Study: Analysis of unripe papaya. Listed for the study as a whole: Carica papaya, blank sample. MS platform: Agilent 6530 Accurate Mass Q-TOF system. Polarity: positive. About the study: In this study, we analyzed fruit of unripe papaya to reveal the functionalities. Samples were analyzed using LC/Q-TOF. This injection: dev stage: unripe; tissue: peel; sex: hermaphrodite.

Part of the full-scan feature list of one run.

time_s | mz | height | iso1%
1817 | 182.969 | 1.3e3 | -
1817 | 599.436 | 1.5e3 | -
1818 | 185.100 | 1.3e3 | -
1819 | 239.129 | 2.4e3 | -
1819 | 618.467 | 1.8e3 | -
1820 | 158.968 | 1.7e3 | -
1821 | 158.081 | 1.7e3 | -
1821 | 239.128 | 2.6e3 | -
1822 | 674.501 | 1.2e3 | -
1822 | 396.331 | 1.6e3 | -
1823 | 228.196 | 1.7e3 | -
1824 | 185.094 | 1.5e3 | -
1825 | 574.441 | 2.1e3 | -
1825 | 555.408 | 2.0e3 | -
1826 | 182.967 | 1.4e3 | -
1826 | 408.308 | 1.4e3 | -
1827 | 555.411 | 1.5e3 | -
1827 | 157.066 | 1.5e3 | -
1827 | 185.094 | 1.4e3 | -
1828 | 207.173 | 2.7e3 | -
1828 | 694.140 | 1.3e3 | -
1829 | 226.214 | 1.3e3 | -
1830 | 163.130 | 1.7e3 | -
1830 | 630.475 | 1.6e3 | -
1830 | 239.130 | 2.7e3 | -
1833 | 511.384 | 2.6e3 | 42
1834 | 304.298 | 1.2e3 | -
1834 | 402.358 | 2.7e3 | -
1835 | 586.451 | 2.1e3 | -
1835 | 185.096 | 1.5e3 | -
1836 | 660.485 | 1.5e3 | -
1837 | 182.968 | 1.3e3 | -
1838 | 279.230 | 2.0e3 | -
1838 | 239.128 | 2.9e3 | -
1838 | 467.357 | 2.8e3 | -
1840 | 486.389 | 2.3e3 | -
1840 | 182.965 | 1.5e3 | -
1840 | 660.488 | 1.5e3 | -
1841 | 218.210 | 1.2e3 | -
1842 | 228.193 | 1.3e3 | -
1843 | 586.451 | 2.0e3 | -
1845 | 158.967 | 1.6e3 | -
1846 | 228.194 | 1.6e3 | -
1846 | 291.125 | 1.4e3 | -
1846 | 542.425 | 2.3e3 | -
1848 | 231.195 | 1.5e3 | -
1848 | 289.193 | 1.4e3 | -
1851 | 401.288 | 1.5e3 | -
1852 | 163.129 | 1.6e3 | -
1853 | 498.399 | 2.5e3 | 41
1854 | 408.307 | 1.2e3 | -
1854 | 230.249 | 1.2e3 | -
1854 | 328.083 | 1.7e3 | -
1855 | 586.449 | 1.2e3 | -
1856 | 185.096 | 1.8e3 | -
1857 | 239.130 | 2.9e3 | -
1857 | 182.964 | 1.6e3 | -
1857 | 336.286 | 2.7e3 | -
1858 | 924.015 | 2.0e3 | -
1858 | 660.488 | 1.3e3 | -
1858 | 357.261 | 1.2e3 | -
1859 | 163.128 | 1.5e3 | -
1859 | 313.234 | 1.8e3 | -
1860 | 410.344 | 1.4e3 | -
1860 | 230.250 | 1.4e3 | -
1860 | 573.438 | 1.2e3 | -
1861 | 218.210 | 1.2e3 | -
1862 | 292.263 | 1.3e3 | -
1863 | 107.072 | 1.5e3 | -
1863 | 218.212 | 1.2e3 | -
1864 | 269.209 | 2.7e3 | -
1864 | 193.146 | 1.2e3 | -
1864 | 182.967 | 1.3e3 | -
1864 | 327.076 | 1.7e3 | -
1865 | 185.095 | 1.5e3 | -
1866 | 230.247 | 1.7e3 | -
1866 | 379.304 | 1.2e3 | -
1866 | 158.967 | 1.5e3 | -
1867 | 529.412 | 1.2e3 | -
1867 | 239.131 | 2.6e3 | -
1868 | 230.249 | 1.5e3 | -
1868 | 485.389 | 1.3e3 | -
1869 | 274.272 | 1.3e3 | -
1869 | 228.196 | 1.6e3 | -
1871 | 408.308 | 1.4e3 | -
1871 | 274.271 | 1.3e3 | -
1871 | 182.966 | 1.3e3 | -
1872 | 193.148 | 1.2e3 | -
1873 | 528.407 | 2.6e3 | -
1873 | 185.095 | 1.8e3 | -
1874 | 272.257 | 2.9e3 | -
1874 | 308.281 | 2.3e3 | -
1875 | 158.153 | 1.4e3 | -
1876 | 185.094 | 1.7e3 | -
1876 | 182.967 | 1.4e3 | -
1876 | 660.490 | 1.3e3 | -
1877 | 295.226 | 1.9e3 | -
1877 | 694.143 | 1.4e3 | -
1877 | 102.090 | 1.2e3 | -
1877 | 688.519 | 1.2e3 | -
